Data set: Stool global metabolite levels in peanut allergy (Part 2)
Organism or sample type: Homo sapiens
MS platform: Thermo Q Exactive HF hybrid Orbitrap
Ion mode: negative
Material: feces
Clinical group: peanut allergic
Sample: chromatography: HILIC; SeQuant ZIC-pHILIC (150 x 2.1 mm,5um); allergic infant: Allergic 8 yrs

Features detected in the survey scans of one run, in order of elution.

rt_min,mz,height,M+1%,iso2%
11.24,290.0880,8.3e4,-,-
11.24,131.0706,8.1e4,-,-
11.24,91.0389,7.9e4,-,-
11.24,197.0564,7.8e4,-,-
11.24,171.1385,6.4e4,-,-
11.24,314.0882,6.2e4,-,-
11.24,247.0821,5.9e4,-,-
11.24,233.0118,5.7e4,-,-
11.24,275.0883,5.2e4,-,-
11.24,187.0969,4.6e4,-,-
11.26,147.0486,2.3e5,16,-
11.26,323.0618,2.3e5,-,-
11.26,262.0932,2.1e5,21,-
11.26,269.0667,2.1e5,-,-
11.26,88.0546,1.9e5,-,-
11.26,71.0127,1.6e5,-,-
11.26,217.0714,1.6e5,-,-
11.26,248.0231,1.5e5,-,-
11.26,260.0773,1.4e5,8,-
11.26,85.0284,1.2e5,-,-
11.26,326.1095,1.2e5,-,-
11.26,119.0342,1.0e5,-,-
11.26,439.1569,8.6e4,-,-
11.26,150.0554,8.3e4,-,-
11.26,357.1037,6.2e4,-,-
11.26,199.0609,5.9e4,-,-
11.26,183.0296,5.9e4,-,-
11.26,359.1192,5.6e4,-,-
11.26,94.0336,4.9e4,-,-
11.26,291.0721,4.1e4,-,-
11.29,101.0234,1.8e5,-,-
11.29,102.0550,1.6e5,-,-
11.29,128.0342,1.1e5,-,-
11.29,87.0077,8.0e4,-,-
11.29,259.1188,6.2e4,-,-
11.29,90.0267,5.3e4,-,-
11.29,219.0871,5.3e4,-,-
11.29,288.0726,4.8e4,-,-
11.29,199.1699,4.7e4,-,-
11.30,87.0441,2.3e5,-,-
